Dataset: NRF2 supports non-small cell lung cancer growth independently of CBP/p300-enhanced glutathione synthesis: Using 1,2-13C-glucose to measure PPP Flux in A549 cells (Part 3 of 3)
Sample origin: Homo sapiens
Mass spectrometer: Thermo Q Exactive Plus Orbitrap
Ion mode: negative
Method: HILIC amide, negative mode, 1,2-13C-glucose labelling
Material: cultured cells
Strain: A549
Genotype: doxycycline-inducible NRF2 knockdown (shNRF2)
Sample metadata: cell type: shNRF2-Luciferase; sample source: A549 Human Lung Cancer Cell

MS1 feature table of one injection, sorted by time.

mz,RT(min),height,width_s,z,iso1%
293.176,1.05,1.2e6,3,1,18
109.040,1.05,8.4e5,3,-,-
187.952,1.05,4.1e5,5,-,-
391.237,1.05,3.4e5,3,1,20
200.049,1.06,1.6e6,2,1,13
228.045,1.06,9.1e5,2,1,18
291.041,1.06,6.3e5,2,1,13
99.019,1.06,1.3e6,4,-,-
174.022,1.06,8.7e5,3,1,10
167.931,1.06,6.0e5,5,-,-
95.024,1.06,4.6e5,6,-,-
157.123,1.07,2.6e6,3,1,10
96.959,1.07,8.7e5,4,-,-
82.953,1.07,3.2e6,3,-,-
84.008,1.07,5.0e5,3,-,-
85.003,1.07,4.4e5,4,-,-
84.950,1.08,1.1e6,4,-,-
180.033,1.08,3.1e5,3,-,-
143.070,1.09,4.9e5,7,-,-
249.100,1.10,3.3e5,11,-,-
116.933,1.10,5.0e6,3,-,-
204.981,1.10,4.0e5,5,-,-
231.943,1.11,4.3e5,2,-,-
297.147,1.11,3.7e5,3,-,-
97.040,1.11,1.3e6,2,-,-
209.949,1.11,4.1e5,2,1,15
401.266,1.12,2.2e6,3,1,24
221.082,1.12,3.0e5,3,-,-
170.118,1.12,8.0e5,3,1,11
291.041,1.12,4.6e5,4,-,-
115.003,1.13,2.9e6,5,1,8
353.049,1.13,1.8e6,3,-,-
129.018,1.13,1.0e6,6,-,-
110.975,1.13,7.3e5,5,-,-
182.045,1.13,5.4e5,4,1,11
162.913,1.13,3.9e5,2,-,-
115.920,1.13,3.4e5,3,-,-
69.008,1.13,3.4e5,5,-,-
200.129,1.13,3.4e5,3,-,-
85.028,1.13,3.4e5,6,-,-
161.913,1.13,3.1e6,3,-,-
134.894,1.13,1.4e6,3,-,-
71.013,1.13,6.4e5,6,-,-
243.899,1.13,3.9e5,6,-,-
248.894,1.13,3.8e5,6,-,-
128.941,1.13,5.3e5,5,-,-
354.053,1.14,2.9e5,3,-,-
213.124,1.14,7.0e5,3,1,16
148.906,1.14,4.1e5,4,-,-
387.250,1.14,4.0e5,5,1,21
196.062,1.14,3.1e5,3,-,-
390.225,1.15,2.6e6,2,1,18
575.367,1.16,3.1e6,2,1,28
150.920,1.16,3.1e5,5,-,-
68.013,1.16,1.7e6,2,-,-
256.119,1.16,7.5e5,4,-,-
408.235,1.16,4.1e5,2,1,23
818.592,1.16,3.2e5,3,1,52
123.046,1.17,6.1e5,2,-,-
437.803,1.17,3.5e5,6,-,-
217.988,1.17,4.6e5,3,-,-
447.283,1.18,8.9e5,2,1,19
148.906,1.18,4.5e5,3,-,-
790.562,1.18,2.9e5,2,1,45
447.246,1.18,8.5e5,2,1,20
211.058,1.18,4.7e5,3,-,-
376.209,1.18,3.2e5,2,-,-
200.049,1.18,7.1e5,2,-,-
561.351,1.18,4.9e5,2,1,43
95.951,1.19,1.0e6,2,-,-
112.954,1.19,6.2e5,2,-,-
418.220,1.19,5.3e5,2,1,21
263.046,1.19,7.7e5,2,1,13
68.013,1.20,2.8e6,2,-,-
203.868,1.20,4.1e6,21,1,4
285.126,1.20,1.9e6,2,1,16
560.876,1.20,9.6e5,7,-,-
207.865,1.20,9.3e5,20,-,-
238.877,1.20,5.0e5,15,-,-
348.122,1.20,4.6e5,2,1,22
292.802,1.20,3.1e5,7,-,-
267.091,1.21,6.9e5,5,-,-
171.102,1.21,6.3e5,4,-,-
236.879,1.21,5.5e5,15,-,-
562.874,1.21,5.1e5,7,-,-
428.837,1.21,4.1e5,15,-,-
237.062,1.21,4.0e5,2,-,-
435.805,1.21,3.4e5,6,-,-
258.002,1.21,3.3e5,2,-,-
185.118,1.21,3.1e5,13,-,-
265.075,1.21,6.1e5,65,-,-
294.800,1.21,3.9e5,16,-,-
183.066,1.21,3.0e5,2,-,-
575.223,1.22,1.1e6,2,1,25
171.957,1.22,3.5e5,2,-,-
173.118,1.22,1.6e6,2,1,10
392.241,1.22,1.5e6,2,1,19
396.087,1.22,1.3e6,1,1,17
133.991,1.22,9.0e5,7,-,-
94.994,1.22,7.9e5,2,-,-
83.024,1.22,5.5e5,3,-,-
389.266,1.22,5.0e5,1,-,-
136.891,1.22,4.5e5,4,-,-
512.227,1.22,3.7e5,2,-,-
154.993,1.22,3.6e5,6,-,-
215.014,1.22,3.4e5,6,-,-
418.070,1.22,3.1e5,2,-,-
297.135,1.23,3.9e6,2,1,14
357.156,1.23,2.2e6,1,1,17
289.102,1.23,1.7e6,2,1,19
242.176,1.23,1.5e6,2,1,19
199.145,1.23,1.5e6,2,1,13
214.832,1.23,1.5e6,10,-,-
245.151,1.23,1.0e6,2,1,13
619.393,1.23,8.3e5,2,1,33
348.870,1.23,7.3e5,7,-,-
556.397,1.23,6.2e5,2,1,35
216.830,1.23,5.7e5,9,-,-
343.140,1.23,3.5e5,2,-,-
761.583,1.23,3.4e5,2,1,44
262.141,1.23,3.2e5,2,-,-
430.293,1.23,3.1e5,2,-,-
225.124,1.23,3.0e5,2,-,-
115.039,1.23,5.1e6,1,1,5
123.901,1.23,3.9e6,12,-,-
433.267,1.23,1.5e6,2,1,22
125.899,1.23,1.5e6,13,-,-
212.834,1.23,1.3e6,11,-,-
346.872,1.23,1.0e6,7,-,-
528.274,1.23,8.8e5,2,1,32
573.351,1.23,7.1e5,1,1,27
121.040,1.23,6.4e5,2,-,-
127.896,1.23,5.4e5,14,-,-
510.355,1.23,4.9e5,2,1,24
321.142,1.23,3.5e5,2,-,-
223.798,1.23,3.2e5,6,-,-
448.267,1.23,3.2e5,2,-,-
255.114,1.23,2.9e5,2,-,-
113.035,1.24,3.7e5,7,-,-
157.086,1.24,3.5e5,29,-,-
419.252,1.24,9.2e5,2,1,21
582.378,1.24,9.1e5,2,1,36
307.112,1.24,8.6e5,3,1,16
370.108,1.24,4.8e5,1,-,-
580.363,1.24,3.8e5,2,1,30
422.252,1.24,2.9e5,2,-,-
449.262,1.25,3.3e5,2,-,-
425.124,1.25,3.6e5,3,1,26
148.906,1.25,4.2e5,3,-,-
330.032,1.25,3.3e5,3,-,-
187.061,1.26,1.6e6,7,-,-
132.867,1.26,5.1e5,8,-,-
155.001,1.26,1.8e6,15,-,-
554.347,1.27,6.5e5,3,1,33
119.034,1.27,3.5e5,43,-,-
119.946,1.27,2.9e5,6,-,-
214.108,1.27,1.7e6,6,1,11
125.060,1.27,4.1e5,7,-,-
136.990,1.27,4.0e5,7,-,-
139.998,1.28,3.2e5,6,-,-
186.113,1.28,5.4e5,8,-,-
347.044,1.28,4.1e5,9,2,42
172.957,1.29,8.1e5,6,-,-
542.382,1.29,6.0e5,5,-,-
65.013,1.30,2.4e6,9,-,-
148.906,1.30,3.9e5,2,-,-
194.905,1.31,6.3e5,6,-,-
434.251,1.31,8.6e5,5,1,20
131.034,1.31,3.8e5,4,-,-
232.925,1.31,3.1e5,6,-,-
371.255,1.32,3.6e6,17,1,22
116.927,1.32,3.4e6,8,-,-
122.975,1.32,1.1e6,7,-,-
173.045,1.32,4.9e5,7,-,-
148.906,1.32,4.4e5,2,-,-
208.934,1.32,4.2e5,5,-,-
123.901,1.33,2.4e6,2,-,-
78.918,1.33,1.7e6,1,-,-
80.916,1.33,4.5e6,1,-,-
140.985,1.34,3.6e5,11,-,-
254.882,1.36,6.5e5,12,-,-
163.896,1.36,1.5e6,14,-,-
165.894,1.36,1.5e6,13,-,-
248.846,1.37,3.0e5,7,-,-
252.884,1.38,6.5e5,13,-,-
178.843,1.38,2.0e6,2,-,-
116.927,1.39,1.8e6,2,-,-
178.843,1.40,2.5e6,7,-,-
258.782,1.40,1.6e6,12,-,-
303.681,1.40,5.6e5,11,-,-
305.679,1.40,3.1e5,11,-,-
112.998,1.40,7.9e5,5,-,-
311.698,1.40,4.0e5,11,-,-
390.822,1.41,1.3e6,11,-,-
256.784,1.41,8.0e5,12,-,-
167.851,1.42,3.5e6,12,-,-
260.781,1.42,8.6e5,11,-,-
313.696,1.42,4.2e5,9,-,-
220.767,1.42,3.2e5,12,-,-
169.849,1.42,4.8e6,12,1,1
180.841,1.42,2.6e6,9,-,-
182.824,1.42,1.9e6,10,-,-
392.820,1.42,1.7e6,12,-,-
451.182,1.42,1.6e6,11,1,25
394.818,1.42,5.7e5,12,-,-
181.842,1.42,2.9e5,9,-,-
222.765,1.43,7.3e5,13,-,-
179.844,1.43,3.2e5,9,-,-
248.847,1.43,3.1e5,4,-,-
65.013,1.44,2.6e6,9,-,-
180.826,1.44,1.0e6,10,-,-
184.822,1.44,1.0e6,10,-,-
454.183,1.44,4.2e5,10,1,17
224.763,1.46,5.5e5,12,-,-
301.683,1.46,4.6e5,11,-,-
453.180,1.47,1.6e6,11,-,-
142.019,1.47,3.2e5,52,-,-
127.000,1.48,9.2e5,7,-,-
146.907,1.48,7.0e5,3,-,-
168.998,1.48,5.7e5,10,-,-
134.894,1.49,7.6e5,9,-,-
61.987,1.50,2.7e6,1,-,-
99.044,1.52,4.7e5,6,-,-
248.844,1.52,2.9e5,3,-,-
214.144,1.52,1.5e6,7,-,-
146.907,1.53,6.4e5,1,-,-
140.985,1.53,3.3e5,7,-,-
61.017,1.54,4.6e6,2,-,-
249.100,1.54,3.3e5,10,-,-
269.249,1.55,3.9e5,119,-,-
307.112,1.55,3.4e5,12,-,-
61.987,1.55,4.7e6,4,-,-
123.901,1.58,1.8e6,4,-,-
122.975,1.58,1.2e6,3,-,-
156.990,1.58,5.4e5,112,-,-
116.933,1.58,5.0e6,2,-,-
166.050,1.58,2.1e6,5,-,-
208.934,1.58,3.5e5,18,-,-
127.000,1.59,1.2e6,4,-,-
112.984,1.59,6.8e5,26,-,-
542.382,1.59,3.7e5,8,1,38
172.957,1.59,5.9e5,7,-,-
155.001,1.60,1.9e6,45,-,-
111.019,1.60,8.3e5,6,1,8
248.846,1.60,3.2e5,7,-,-
87.008,1.61,1.3e6,1,-,-
157.050,1.61,3.8e5,13,-,-
212.834,1.62,4.7e5,23,-,-
87.044,1.62,8.5e5,20,-,-
133.041,1.62,3.2e5,17,-,-
115.014,1.62,8.3e5,5,-,-
89.051,1.62,3.3e5,15,-,-
125.899,1.63,8.0e5,12,-,-
131.034,1.63,5.7e5,21,-,-
357.240,1.64,5.3e5,9,-,-
87.008,1.65,4.9e6,2,-,-
122.975,1.65,1.2e6,4,-,-
89.014,1.65,4.3e6,2,-,-
65.013,1.66,3.1e6,9,-,-
134.046,1.66,1.2e6,1,-,-
116.933,1.66,5.0e6,4,-,-
61.017,1.66,4.9e6,2,-,-
148.906,1.67,4.7e5,19,-,-
146.965,1.68,3.6e6,19,-,-
119.946,1.68,2.9e5,20,-,-
174.996,1.68,8.5e5,17,-,-
123.901,1.69,2.2e6,17,-,-
146.907,1.69,9.6e5,30,-,-
202.108,1.69,5.9e5,19,1,15
137.986,1.69,5.5e5,2,-,-
181.014,1.69,5.3e5,5,-,-
89.991,1.69,3.8e5,3,-,-
204.115,1.70,3.0e5,19,-,-
249.101,1.71,3.2e5,10,-,-
65.013,1.71,1.8e6,3,-,-
122.975,1.71,1.1e6,3,-,-
90.045,1.71,4.0e5,5,-,-
101.023,1.71,3.6e5,9,-,-
134.046,1.72,1.2e6,3,-,-
61.017,1.73,4.6e6,2,-,-
214.832,1.73,5.5e5,24,-,-
201.132,1.73,3.4e5,5,-,-
200.129,1.74,2.7e6,6,-,-
134.046,1.75,1.1e6,2,1,10
148.906,1.75,4.5e5,7,-,-
125.899,1.76,6.9e5,2,-,-
179.958,1.76,3.7e5,11,-,-
171.065,1.76,3.6e5,8,-,-
248.846,1.76,3.3e5,6,-,-
116.933,1.77,5.0e6,7,-,-
134.864,1.77,3.6e5,12,-,-
122.975,1.78,1.0e6,4,-,-
168.066,1.79,9.3e5,12,-,-
125.899,1.79,6.7e5,2,-,-
134.046,1.80,1.2e6,4,1,8
118.926,1.81,3.2e5,9,-,-
202.023,1.82,7.0e5,24,-,-
90.045,1.82,5.3e5,6,-,-
249.100,1.82,3.4e5,6,-,-
316.035,1.82,3.6e5,21,-,-
65.013,1.83,2.2e6,6,-,-
117.928,1.84,1.3e6,9,-,-
116.933,1.84,4.6e6,5,-,-
148.906,1.84,3.8e5,5,-,-
134.894,1.84,1.5e6,4,-,-
134.046,1.84,9.1e5,1,-,-
136.891,1.84,4.9e5,4,-,-
189.943,1.84,3.2e5,7,-,-
200.016,1.85,8.7e5,23,-,-
158.938,1.85,6.4e5,19,-,-
112.954,1.85,3.0e5,19,-,-
203.026,1.86,2.5e6,24,-,-
401.078,1.86,7.6e5,27,-,-
172.021,1.86,7.5e5,25,-,-
106.040,1.86,3.3e5,36,-,-
65.013,1.87,2.2e6,5,-,-
125.899,1.87,6.8e5,6,-,-
195.905,1.87,4.7e5,8,-,-
99.008,1.88,4.3e5,6,-,-
88.011,1.88,5.7e5,24,-,-
236.953,1.88,5.9e5,5,-,-
96.975,1.88,3.2e5,9,-,-
194.905,1.89,2.8e6,12,-,-
148.906,1.89,3.6e5,4,-,-
216.853,1.89,2.9e5,5,-,-
122.975,1.90,1.2e6,6,-,-
73.028,1.90,7.4e5,6,-,-
92.022,1.92,4.7e5,24,-,-
178.951,1.92,3.5e5,23,-,-
112.954,1.93,4.9e5,14,-,-
123.901,1.94,2.1e6,7,-,-
122.975,1.94,1.1e6,6,-,-
65.013,1.95,2.3e6,2,-,-
134.046,1.95,1.0e6,4,-,-
148.906,1.95,3.6e5,4,-,-
470.248,1.95,3.6e5,9,-,-
420.236,1.96,3.6e6,9,-,-
441.201,1.96,3.2e5,11,-,-
161.935,1.96,5.4e5,15,1,14
83.024,1.96,3.2e5,12,-,-
160.935,1.97,4.7e6,15,-,-
457.165,1.97,9.8e5,9,-,-
89.023,1.97,3.6e5,23,-,-
233.103,1.97,2.2e6,5,1,11
421.239,1.97,7.0e5,9,-,-
195.078,1.97,4.5e5,6,-,-
169.992,1.98,2.9e5,57,-,-
105.016,1.99,4.1e5,7,-,-
137.035,2.00,1.7e6,2,-,-
159.938,2.01,1.1e6,16,-,-
65.013,2.01,2.4e6,7,-,-
119.016,2.01,6.1e5,9,-,-
148.906,2.02,3.2e5,2,-,-
61.987,2.02,3.8e6,9,-,-
137.035,2.03,2.8e6,5,-,-
141.016,2.03,4.7e6,6,-,-
93.045,2.03,6.0e5,6,-,-
156.990,2.04,3.8e5,4,-,-
147.976,2.04,4.1e5,2,-,-
117.055,2.05,7.7e5,11,-,-
132.867,2.05,1.2e6,1,-,-
176.038,2.05,9.6e5,25,-,-
249.102,2.05,3.2e5,3,-,-
192.066,2.06,1.3e6,27,1,13
125.096,2.06,6.9e5,2,-,-
153.868,2.06,4.9e5,22,-,-
176.961,2.06,4.1e5,5,-,-
220.065,2.06,4.1e5,10,-,-
339.229,2.06,6.3e5,5,-,-
427.256,2.06,3.1e5,2,1,26
268.801,2.07,4.9e5,3,-,-
204.942,2.07,4.7e5,4,-,-
266.804,2.07,3.7e5,3,-,-
221.800,2.07,3.3e5,5,-,-
178.017,2.07,3.0e5,2,-,-
87.008,2.07,3.2e6,5,-,-
528.366,2.07,2.9e6,4,1,32
122.975,2.07,1.3e6,15,-,-
95.951,2.07,7.6e5,7,-,-
564.343,2.07,6.2e5,3,1,37
270.798,2.07,3.1e5,3,-,-
152.939,2.08,1.6e6,4,-,-
96.968,2.08,7.8e5,3,-,-
154.936,2.08,4.8e5,4,-,-
444.254,2.08,3.8e5,4,-,-
294.032,2.08,2.2e6,3,1,15
167.836,2.08,1.6e6,22,-,-
224.067,2.08,1.4e6,4,1,17
79.956,2.08,3.8e5,6,-,-
248.847,2.08,3.4e5,19,-,-
346.872,2.09,3.5e6,41,-,-
174.964,2.09,1.1e6,5,-,-
171.831,2.09,9.0e5,22,-,-
238.913,2.09,6.6e5,5,-,-
223.798,2.09,4.3e5,5,-,-
286.070,2.09,3.2e5,4,-,-
152.001,2.09,1.0e6,4,-,-
252.941,2.09,5.1e5,4,-,-
125.096,2.10,9.4e5,2,-,-
128.009,2.11,4.9e5,4,-,-
